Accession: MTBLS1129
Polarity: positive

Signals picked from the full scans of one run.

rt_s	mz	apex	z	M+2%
157	316.212	2.3e5	1	2
157	590.257	1.9e4	1	-
157	492.767	1.5e4	-	-
157	492.520	1.5e4	2	-
157	466.251	1.5e4	2	-
157	535.750	1.4e4	2	-
158	516.777	8.9e4	2	-
158	430.263	2.6e4	1	7
158	357.502	2.6e4	3	-
158	404.486	1.7e4	2	-
158	404.736	1.3e4	-	-
158	351.701	5.0e4	2	-
158	617.315	2.1e4	3	-
159	395.216	2.3e4	2	-
160	393.208	2.8e4	1	-
160	388.253	2.1e4	1	-
160	479.602	1.4e4	3	-
161	397.227	2.1e4	2	-
161	397.476	1.7e4	-	-
161	529.299	1.7e4	3	-
162	554.034	2.2e4	1	-
162	553.783	1.7e4	2	-
162	147.091	1.4e4	1	-
163	546.291	1.9e4	2	-
165	282.171	6.8e5	1	1
165	556.299	6.7e4	3	-
165	432.279	2.5e4	1	-
165	437.235	2.3e4	1	-
166	599.389	2.3e4	1	5
168	525.779	1.6e4	-	-
168	525.530	1.3e4	2	-
170	476.305	2.2e4	1	-
170	481.262	1.5e4	1	-
170	721.274	2.0e4	2	-
171	717.995	1.7e4	-	-
171	375.137	1.4e4	-	-
172	718.325	1.8e4	-	-
172	510.941	9.8e4	3	-
172	765.904	1.9e4	2	-
172	523.589	1.8e4	3	-
172	392.944	1.3e4	-	-
172	452.250	1.4e4	2	-
172	749.002	1.4e4	3	-
172	436.662	3.1e4	2	-
172	393.199	1.8e4	2	-
172	749.170	1.5e4	-	-
172	393.452	1.4e4	-	-
174	500.278	1.4e4	2	-
174	706.876	1.7e4	-	-
174	520.332	1.6e4	-	-
175	577.297	1.6e4	1	-
177	709.843	3.5e4	2	-
177	486.213	1.4e4	3	-
177	503.763	1.4e4	2	-
179	441.181	1.1e5	1	-
179	377.183	2.3e4	1	28
179	463.161	1.3e4	1	39
179	459.479	1.9e4	-	-
179	459.230	1.7e4	2	-
179	652.684	1.3e4	3	-
180	553.296	4.9e4	2	-
180	265.223	1.9e4	2	-
180	577.185	1.5e4	1	-
181	539.960	4.2e4	3	-
181	214.920	8.9e5	1	-
181	84.960	7.8e5	-	-
181	186.925	1.6e5	-	-
181	298.045	4.8e4	-	-
182	543.801	1.8e4	2	-
182	594.824	1.2e5	2	-
182	409.535	3.4e4	3	-
182	613.797	1.7e4	2	-
182	627.796	1.3e4	-	-
184	539.791	2.0e4	1	-
184	540.040	2.5e4	-	-
185	436.253	1.3e4	2	-
187	243.206	1.8e4	1	-
187	470.761	2.2e4	2	-
188	486.198	1.4e4	2	-
188	345.128	4.2e4	1	5
189	273.166	1.5e4	1	-
189	239.088	2.4e4	-	-
189	603.594	1.3e4	3	-
190	904.886	2.1e5	2	-
190	616.245	1.2e5	3	-
190	923.859	5.7e4	2	-
190	915.875	3.5e4	2	-
190	628.891	2.8e4	3	-
190	471.921	2.2e4	2	-
190	472.173	1.9e4	2	-
190	610.916	1.7e4	3	-
190	182.191	4.8e4	1	-
192	184.003	1.2e4	-	-
192	286.227	2.5e4	2	-
193	430.242	2.1e4	1	-
193	735.069	1.7e4	3	-
194	423.171	2.7e4	1	32
194	875.025	2.3e4	-	-
194	874.626	4.3e4	1	-
194	874.420	3.6e4	1	-
